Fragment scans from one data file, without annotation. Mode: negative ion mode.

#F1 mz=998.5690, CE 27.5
# Very strong (above 50% of base peak)
70.068
# Strong (20-50%)
98.206 129.567 279.899 459.267

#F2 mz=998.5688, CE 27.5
# Very strong (above 50% of base peak)
69.930 124.861 179.807 308.022 466.111 501.650

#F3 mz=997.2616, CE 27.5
# Very strong (above 50% of base peak)
509.130
# Strong (20-50%)
302.079
# Medium (5-20%)
141.019 153.019 167.035 181.014 182.022 183.030 195.030 259.061 287.056 345.083 346.069 510.133

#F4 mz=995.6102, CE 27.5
# Very strong (above 50% of base peak)
279.233 476.278
# Medium (5-20%)
78.959

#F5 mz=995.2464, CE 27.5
# Very strong (above 50% of base peak)
183.030 345.082
# Strong (20-50%)
182.022
# Medium (5-20%)
119.050 161.024 163.040 323.077 487.124

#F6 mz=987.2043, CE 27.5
# Very strong (above 50% of base peak)
182.022 183.030 345.082 525.125
# Strong (20-50%)
208.038 371.098
# Medium (5-20%)
109.029 135.045 137.024 165.019 181.014 181.050 209.045 327.072

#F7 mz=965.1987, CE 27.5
# Very strong (above 50% of base peak)
135.045 179.035 503.119
# Strong (20-50%)
161.024
# Medium (5-20%)
133.030 203.035
# Weak (below 5%)
323.077 341.088 504.123

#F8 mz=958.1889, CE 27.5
# Very strong (above 50% of base peak)
447.093
# Strong (20-50%)
300.027 301.035
# Medium (5-20%)
151.004 182.022 183.029 255.030 271.025 345.082 448.096
# Weak (below 5%)
121.029 178.998 327.071

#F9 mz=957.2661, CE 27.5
# Very strong (above 50% of base peak)
227.071
# Medium (5-20%)
255.102 281.082 289.072 343.082
# Weak (below 5%)
228.075 325.071

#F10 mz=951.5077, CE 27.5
# Very strong (above 50% of base peak)
245.043 481.257
# Strong (20-50%)
78.959 152.996 253.217
# Medium (5-20%)
171.006 482.260

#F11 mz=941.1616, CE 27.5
# Very strong (above 50% of base peak)
301.035 477.067
# Strong (20-50%)
151.004
# Medium (5-20%)
107.014 121.029 178.998 316.022 463.088
# Weak (below 5%)
163.004 255.030 302.038 478.071

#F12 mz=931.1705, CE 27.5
# Very strong (above 50% of base peak)
300.027 447.093
# Strong (20-50%)
271.025 301.035
# Medium (5-20%)
151.003 255.030 448.096
# Weak (below 5%)
178.999

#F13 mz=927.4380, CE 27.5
# Very strong (above 50% of base peak)
287.092
# Medium (5-20%)
188.048 245.081 272.069
# Weak (below 5%)
203.071 288.096

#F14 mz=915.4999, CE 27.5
# Very strong (above 50% of base peak)
481.257
# Strong (20-50%)
78.959 152.996 245.043
# Medium (5-20%)
171.006 253.217 482.260

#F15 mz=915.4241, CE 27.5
# Very strong (above 50% of base peak)
463.088
# Strong (20-50%)
271.025 300.027
# Medium (5-20%)
151.004 243.030 301.035 464.091
# Weak (below 5%)
255.030 316.022

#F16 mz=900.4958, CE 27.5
# Very strong (above 50% of base peak)
70.936 234.191 518.171
# Strong (20-50%)
64.937 201.012 244.854 308.376 404.748 498.440 647.293

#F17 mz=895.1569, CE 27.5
# Very strong (above 50% of base peak)
285.040 300.027 433.077
# Strong (20-50%)
271.025 461.072
# Medium (5-20%)
113.024 229.050 243.030 255.030 301.034 434.080
# Weak (below 5%)
151.004

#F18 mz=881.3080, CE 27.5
# Very strong (above 50% of base peak)
183.030 345.082
# Strong (20-50%)
182.022
# Medium (5-20%)
183.139 227.129 346.086
# Weak (below 5%)
389.182

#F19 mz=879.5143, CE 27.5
# Very strong (above 50% of base peak)
80.965 879.510
# Strong (20-50%)
79.957 94.981 225.007
# Medium (5-20%)
71.014 78.986 122.976 134.976 148.991 152.986 164.986
# Weak (below 5%)
106.981 125.024

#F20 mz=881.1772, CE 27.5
# Very strong (above 50% of base peak)
300.027 433.077
# Strong (20-50%)
271.025
# Medium (5-20%)
255.030 301.034 434.080
# Weak (below 5%)
151.004 243.029 447.091

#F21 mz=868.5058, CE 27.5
# Very strong (above 50% of base peak)
61.988

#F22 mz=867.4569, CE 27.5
# Very strong (above 50% of base peak)
80.965 867.455
# Strong (20-50%)
225.007
# Medium (5-20%)
71.014 79.957 94.981 122.976 148.991 152.986 164.986
# Weak (below 5%)
78.986 85.029 125.024 134.976

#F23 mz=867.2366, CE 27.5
# Very strong (above 50% of base peak)
431.098
# Strong (20-50%)
167.035 227.035 255.030 273.077 284.033 285.040
# Medium (5-20%)
123.045 256.035 286.042 432.101 435.130
# Weak (below 5%)
125.024 433.103

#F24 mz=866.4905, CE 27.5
# Very strong (above 50% of base peak)
61.988

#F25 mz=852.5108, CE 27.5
# Very strong (above 50% of base peak)
61.988

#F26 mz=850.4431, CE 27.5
# Very strong (above 50% of base peak)
61.988

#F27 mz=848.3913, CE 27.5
# Very strong (above 50% of base peak)
61.988

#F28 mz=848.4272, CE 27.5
# Very strong (above 50% of base peak)
61.988

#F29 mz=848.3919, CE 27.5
# Very strong (above 50% of base peak)
61.988

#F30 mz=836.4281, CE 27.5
# Very strong (above 50% of base peak)
61.988

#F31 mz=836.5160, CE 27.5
# Very strong (above 50% of base peak)
61.988

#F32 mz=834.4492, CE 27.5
# Very strong (above 50% of base peak)
61.988

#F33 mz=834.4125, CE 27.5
# Very strong (above 50% of base peak)
61.988

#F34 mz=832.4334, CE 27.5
# Very strong (above 50% of base peak)
61.988

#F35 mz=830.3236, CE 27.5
# Very strong (above 50% of base peak)
182.022 183.030 605.296
# Medium (5-20%)
61.988 137.025 165.020 181.014 606.299
# Weak (below 5%)
153.019

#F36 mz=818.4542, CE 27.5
# Very strong (above 50% of base peak)
61.988

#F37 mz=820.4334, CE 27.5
# Very strong (above 50% of base peak)
61.988

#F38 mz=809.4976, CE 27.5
# Very strong (above 50% of base peak)
61.988 110.955 279.115 794.354

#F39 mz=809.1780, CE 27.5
# Very strong (above 50% of base peak)
182.022 183.030 345.082
# Medium (5-20%)
271.025 299.019 346.086 463.087
# Weak (below 5%)
165.019

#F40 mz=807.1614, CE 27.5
# Very strong (above 50% of base peak)
182.022 183.030 345.082
# Medium (5-20%)
285.040 346.085
# Weak (below 5%)
165.019

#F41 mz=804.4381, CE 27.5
# Very strong (above 50% of base peak)
61.988

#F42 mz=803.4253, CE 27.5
# Very strong (above 50% of base peak)
80.965 803.425
# Strong (20-50%)
79.957 94.981 225.008
# Medium (5-20%)
61.988 71.014 78.986 134.976 148.991 152.986 164.986
# Weak (below 5%)
122.976 125.024

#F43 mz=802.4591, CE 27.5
# Very strong (above 50% of base peak)
61.988

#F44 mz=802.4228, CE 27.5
# Very strong (above 50% of base peak)
61.988

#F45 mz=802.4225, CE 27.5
# Very strong (above 50% of base peak)
61.988

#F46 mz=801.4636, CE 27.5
# Very strong (above 50% of base peak)
61.988 209.118 277.217
# Strong (20-50%)
201.113
# Medium (5-20%)
59.014 227.129 235.082 253.092 278.221
# Weak (below 5%)
210.121

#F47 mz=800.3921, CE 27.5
# Very strong (above 50% of base peak)
61.988

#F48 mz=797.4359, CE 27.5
# Very strong (above 50% of base peak)
80.965 797.435
# Medium (5-20%)
71.014 79.957 94.981 152.986 164.986 225.007
# Weak (below 5%)
61.988 78.986 134.976 148.991 206.997 541.198

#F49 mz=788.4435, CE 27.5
# Very strong (above 50% of base peak)
61.988

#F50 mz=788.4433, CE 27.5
# Very strong (above 50% of base peak)
61.988

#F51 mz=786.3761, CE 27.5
# Very strong (above 50% of base peak)
61.988

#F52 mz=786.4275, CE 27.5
# Very strong (above 50% of base peak)
61.988

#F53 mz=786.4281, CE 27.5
# Very strong (above 50% of base peak)
61.988

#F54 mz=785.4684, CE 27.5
# Very strong (above 50% of base peak)
61.988 185.118 211.134 277.217
# Medium (5-20%)
59.014 80.965 183.139 212.137 253.093 278.221 447.224
# Weak (below 5%)
70.014 71.014 209.118

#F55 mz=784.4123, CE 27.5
# Very strong (above 50% of base peak)
61.988

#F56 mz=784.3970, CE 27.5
# Very strong (above 50% of base peak)
61.988

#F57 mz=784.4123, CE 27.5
# Very strong (above 50% of base peak)
61.988

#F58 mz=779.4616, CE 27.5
# Very strong (above 50% of base peak)
96.960 265.148
# Medium (5-20%)
266.151

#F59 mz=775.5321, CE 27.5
# Very strong (above 50% of base peak)
61.988

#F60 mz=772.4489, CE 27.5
# Very strong (above 50% of base peak)
61.988

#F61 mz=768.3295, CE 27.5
# Very strong (above 50% of base peak)
61.988

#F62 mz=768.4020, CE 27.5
# Very strong (above 50% of base peak)
61.988

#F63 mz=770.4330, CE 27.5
# Very strong (above 50% of base peak)
61.988

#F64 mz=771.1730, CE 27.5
# Very strong (above 50% of base peak)
134.895
# Weak (below 5%)
135.895

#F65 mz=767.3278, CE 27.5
# Very strong (above 50% of base peak)
182.022 183.030 605.296
# Strong (20-50%)
606.300
# Medium (5-20%)
137.024 153.019 165.019 181.014
# Weak (below 5%)
141.020

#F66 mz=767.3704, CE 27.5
# Very strong (above 50% of base peak)
88.988
# Medium (5-20%)
60.993 89.024

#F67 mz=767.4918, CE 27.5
# Very strong (above 50% of base peak)
88.988
# Medium (5-20%)
60.993

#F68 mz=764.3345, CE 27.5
# Very strong (above 50% of base peak)
181.014 182.022 183.030 327.072 701.339
# Strong (20-50%)
61.988 153.019 345.082 373.259 702.342
# Medium (5-20%)
137.024 141.019 165.019 209.118

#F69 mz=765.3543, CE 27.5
# Very strong (above 50% of base peak)
88.988
# Medium (5-20%)
60.993 89.024

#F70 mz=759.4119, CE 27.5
# Very strong (above 50% of base peak)
255.233 277.217 759.415
# Strong (20-50%)
61.988 68.996 78.959 80.965 112.985 197.118 209.118 227.129 723.433
# Medium (5-20%)
152.996 513.299

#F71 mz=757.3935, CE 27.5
# Very strong (above 50% of base peak)
61.988 255.233 757.400
# Strong (20-50%)
59.014 209.118 225.113 239.129 277.216
# Medium (5-20%)
88.988 152.996 300.986 461.199 466.407

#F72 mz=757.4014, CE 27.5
# Very strong (above 50% of base peak)
171.103
# Strong (20-50%)
289.181 307.191
# Medium (5-20%)
59.014 209.119 253.093
# Weak (below 5%)
172.106 245.190

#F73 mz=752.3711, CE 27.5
# Very strong (above 50% of base peak)
61.988

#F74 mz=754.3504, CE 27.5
# Very strong (above 50% of base peak)
61.988

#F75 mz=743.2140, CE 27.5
# Very strong (above 50% of base peak)
134.895
# Medium (5-20%)
135.895

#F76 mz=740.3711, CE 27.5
# Very strong (above 50% of base peak)
61.988

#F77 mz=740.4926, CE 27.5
# Very strong (above 50% of base peak)
61.988

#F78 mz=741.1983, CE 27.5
# Very strong (above 50% of base peak)
134.895
# Medium (5-20%)
135.895

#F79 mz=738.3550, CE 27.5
# Very strong (above 50% of base peak)
61.988

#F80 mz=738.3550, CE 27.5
# Very strong (above 50% of base peak)
61.988

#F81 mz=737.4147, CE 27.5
# Very strong (above 50% of base peak)
80.965 737.412
# Medium (5-20%)
71.014 78.959 78.986 79.957 94.981 122.976 148.991 164.986 225.007 279.233
# Weak (below 5%)
106.981 152.986

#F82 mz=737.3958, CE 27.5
# Very strong (above 50% of base peak)
209.118
# Strong (20-50%)
61.988
# Medium (5-20%)
210.121 227.129 253.093

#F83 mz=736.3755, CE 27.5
# Very strong (above 50% of base peak)
61.988

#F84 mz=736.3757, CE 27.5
# Very strong (above 50% of base peak)
61.988

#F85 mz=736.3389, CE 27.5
# Very strong (above 50% of base peak)
61.988

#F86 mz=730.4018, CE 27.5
# Very strong (above 50% of base peak)
61.988

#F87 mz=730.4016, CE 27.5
# Very strong (above 50% of base peak)
61.988

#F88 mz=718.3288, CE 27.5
# Very strong (above 50% of base peak)
61.988

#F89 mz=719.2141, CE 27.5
# Very strong (above 50% of base peak)
134.895
# Medium (5-20%)
135.895

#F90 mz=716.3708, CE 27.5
# Very strong (above 50% of base peak)
61.988

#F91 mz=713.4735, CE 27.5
# Very strong (above 50% of base peak)
713.473
# Weak (below 5%)
69.607 425.144 677.497

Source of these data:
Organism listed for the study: Pleuropterus multiflorus
MS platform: Q Exactive
Data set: Reference metabolome of Pleuropterus multiflorus, several tissues, redundant spectra removed
